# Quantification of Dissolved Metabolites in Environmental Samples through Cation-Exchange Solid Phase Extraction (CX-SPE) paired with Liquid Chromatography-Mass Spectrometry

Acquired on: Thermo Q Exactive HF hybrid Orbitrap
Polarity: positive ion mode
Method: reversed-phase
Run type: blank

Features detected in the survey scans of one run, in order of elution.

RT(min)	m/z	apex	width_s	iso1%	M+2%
0.92	226.107	1.6e5	4	-	-
0.92	246.043	1.6e5	3	-	-
0.92	200.038	1.4e5	1	-	-
0.92	448.073	1.4e5	1	-	-
0.92	197.092	1.2e5	2	-	-
0.92	241.089	1.1e5	2	-	-
0.92	236.092	1.1e5	2	-	-
0.92	206.081	1.1e5	1	-	-
0.92	244.118	1.1e5	4	-	-
0.92	240.033	1.1e5	2	-	-
0.92	198.076	9.6e4	2	-	-
0.92	137.060	9.4e4	15	-	-
0.92	243.044	5.1e5	2	-	-
0.92	484.068	5.1e5	2	-	-
0.92	94.066	4.4e5	5	-	-
0.92	397.025	3.0e5	1	-	-
0.92	173.092	3.0e5	2	-	-
0.92	425.009	2.9e5	1	-	-
0.92	139.538	2.7e5	2	-	-
0.92	216.123	2.5e5	3	-	-
0.92	283.132	2.4e5	2	-	-
0.92	478.050	2.4e5	2	-	-
0.92	99.018	2.4e5	2	-	-
0.92	228.123	2.4e5	3	-	-
0.92	103.036	2.2e5	2	-	-
0.92	396.018	2.2e5	1	-	-
0.92	282.134	2.0e5	2	-	-
0.92	185.092	1.9e5	3	-	-
0.92	305.018	1.8e5	2	-	-
0.92	280.990	1.7e5	2	-	-
0.92	362.016	1.7e5	2	-	-
0.92	274.165	1.6e5	2	-	-
0.92	214.025	1.6e5	1	-	-
0.92	247.038	1.6e5	2	-	-
0.92	444.069	1.5e5	1	-	-
0.92	256.118	1.5e5	2	-	-
0.92	187.030	1.5e5	2	-	-
0.92	113.035	1.5e5	2	-	-
0.92	306.039	1.4e5	3	-	-
0.92	254.102	1.2e5	3	-	-
0.92	186.076	1.1e5	4	-	-
0.92	261.144	1.0e5	4	-	-
0.92	183.077	1.0e5	3	-	-
0.92	345.007	9.8e4	2	-	-
0.92	261.116	9.5e4	5	-	-
0.92	209.092	9.0e4	2	-	-
0.92	190.144	8.7e4	3	-	-
0.92	218.139	8.6e4	4	-	-
0.93	283.058	5.0e5	2	-	-
0.93	122.033	4.8e5	3	-	-
0.93	238.107	4.4e5	3	-	-
0.93	128.030	3.3e5	2	-	-
0.93	112.040	2.8e5	3	-	-
0.93	185.034	2.7e5	3	-	-
0.93	218.005	2.2e5	2	-	-
0.93	127.527	2.2e5	1	-	-
0.93	140.071	2.0e5	4	-	-
0.93	197.027	1.9e5	3	-	-
0.93	328.034	1.7e5	2	-	-
0.93	222.488	1.6e5	6	-	-
0.93	253.118	1.6e5	2	-	-
0.93	259.031	1.5e5	2	-	-
0.93	139.034	1.5e5	1	-	-
0.93	379.016	1.4e5	1	-	-
0.93	116.522	1.3e5	1	-	-
0.93	119.531	1.3e5	3	-	-
0.93	242.020	1.3e5	2	-	-
0.93	208.061	1.2e5	3	-	-
0.93	211.033	1.1e5	2	-	-
0.93	230.102	9.8e4	2	-	-
0.93	282.003	9.6e4	2	-	-
0.93	242.139	4.1e5	3	-	-
0.93	179.017	4.1e5	3	-	-
0.93	154.086	3.8e5	3	-	-
0.93	220.043	3.5e5	3	-	-
0.93	131.039	3.5e5	2	-	-
0.93	133.541	2.6e5	3	-	-
0.93	259.100	2.3e5	3	-	-
0.93	142.547	1.8e5	2	-	-
0.93	206.012	1.5e5	4	-	-
0.93	314.196	1.3e5	2	-	-
0.93	160.108	1.2e5	3	-	-
0.93	207.012	1.1e5	3	-	-
0.93	161.006	1.0e5	3	-	-
0.93	193.061	1.0e5	2	-	-
0.94	152.057	5.6e5	2	-	-
0.94	238.144	4.1e5	4	-	-
0.94	150.076	3.4e5	2	-	-
0.94	243.059	3.0e5	2	-	-
0.94	168.102	2.7e5	3	-	-
0.94	212.128	2.7e5	4	-	-
0.94	235.049	1.8e5	2	-	-
0.94	133.086	1.5e5	2	-	-
0.94	248.038	1.4e5	3	-	-
0.94	386.036	1.2e5	1	-	-
0.94	300.000	1.0e5	1	-	-
0.94	225.022	9.7e4	2	-	-
0.94	128.071	4.9e5	3	-	-
0.94	172.058	2.3e5	2	-	-
0.94	150.091	2.1e5	2	-	-
0.94	184.097	1.5e5	10	-	-
0.94	195.134	1.4e5	1	-	-
0.95	231.105	5.5e5	2	-	-
0.95	145.097	4.1e5	2	-	-
0.95	111.044	2.3e5	2	-	-
0.95	162.091	1.3e5	2	-	-
0.95	213.925	1.3e5	3	-	-
0.95	216.159	1.1e5	4	-	-
0.95	127.021	1.0e5	2	-	-
0.95	244.028	9.2e4	3	-	-
0.95	155.993	8.4e4	3	-	-
0.95	197.129	1.5e5	2	-	-
0.95	183.113	1.5e5	3	-	-
0.96	224.165	3.1e5	6	-	-
0.96	153.077	1.8e5	2	-	-
0.96	99.513	1.8e5	6	-	-
0.96	123.056	1.5e5	2	-	-
0.96	141.091	1.1e5	10	-	-
0.96	97.008	8.5e4	5	-	-
0.96	184.003	5.3e5	5	-	-
0.96	160.987	3.0e5	5	-	-
0.96	162.007	1.7e5	8	-	-
0.96	270.134	1.4e5	10	-	-
0.96	173.020	1.3e5	2	-	-
0.96	253.163	1.1e5	2	-	-
0.96	237.087	8.6e4	5	-	-
0.96	161.512	8.5e4	2	-	-
0.96	170.517	8.4e4	2	-	-
0.97	260.095	4.3e5	3	15	-
0.97	218.975	3.0e5	4	-	-
0.97	164.071	2.8e5	3	-	-
0.97	120.981	2.4e5	5	-	-
0.97	110.522	1.5e5	3	-	-
0.97	195.968	1.5e5	4	-	-
0.97	182.025	1.1e5	1	-	-
0.97	184.540	1.1e5	5	-	-
0.97	258.170	9.0e4	6	-	-
0.97	298.201	4.3e5	6	21	-
0.97	129.979	1.8e5	6	-	-
0.97	316.053	1.3e5	4	-	-
0.97	153.033	1.0e5	3	-	-
0.97	214.015	8.3e4	2	-	-
0.98	199.079	3.2e5	4	-	-
0.98	149.953	1.4e5	27	-	-
0.98	237.031	9.6e4	4	-	-
0.98	177.958	9.2e4	3	-	-
0.98	196.133	2.4e5	6	-	-
0.98	142.976	1.8e5	5	-	-
0.98	337.017	1.6e5	3	-	-
0.98	175.079	1.3e5	3	-	-
0.98	233.967	1.3e5	4	-	-
0.98	218.012	1.1e5	2	-	-
0.98	141.066	9.7e4	3	-	-
0.98	237.123	9.7e4	18	-	-
0.98	183.989	9.3e4	5	-	-
0.98	156.984	8.8e4	3	-	-
0.99	152.107	5.0e5	3	-	-
0.99	128.019	3.1e5	6	-	-
0.99	255.011	3.1e5	6	-	-
0.99	169.097	2.7e5	3	-	-
0.99	153.066	2.3e5	3	-	-
0.99	148.039	1.8e5	3	-	-
0.99	195.959	1.5e5	4	-	-
0.99	185.042	1.4e5	8	-	-
0.99	232.928	1.3e5	3	-	-
0.99	235.962	1.3e5	4	-	-
0.99	312.181	1.2e5	6	-	-
0.99	149.940	1.2e5	5	-	-
0.99	173.063	1.1e5	3	-	-
0.99	167.963	1.1e5	6	-	-
0.99	222.489	1.0e5	6	-	-
0.99	174.953	8.9e4	4	-	-
0.99	147.990	8.8e4	5	-	-
0.99	116.002	4.1e5	316	-	-
0.99	216.096	3.6e5	49	-	-
0.99	141.102	3.5e5	2	-	-
0.99	123.081	3.3e5	3	-	-
0.99	339.069	3.2e5	5	-	-
0.99	255.944	2.3e5	4	-	-
0.99	218.984	1.8e5	4	-	-
0.99	126.990	1.7e5	6	-	-
0.99	100.025	1.2e5	179	-	-
0.99	350.012	1.1e5	3	-	-
0.99	338.996	1.1e5	3	-	-
0.99	225.030	1.1e5	1	-	-
0.99	260.001	1.1e5	4	-	-
0.99	165.055	1.0e5	2	-	-
0.99	236.985	9.9e4	4	-	-
0.99	391.038	8.9e4	2	-	-
0.99	358.939	8.5e4	2	-	-
0.99	273.955	8.4e4	3	-	-
1.00	258.134	2.1e5	7	-	-
1.00	223.097	1.3e5	56	-	-
1.00	201.123	1.3e5	3	-	-
1.00	171.006	1.2e5	5	-	-
1.00	100.510	9.4e4	8	-	-
1.00	380.022	9.3e4	2	-	-
1.00	246.043	9.2e4	1	-	-
1.00	148.522	8.9e4	4	-	-
1.00	157.142	8.3e4	4	-	-
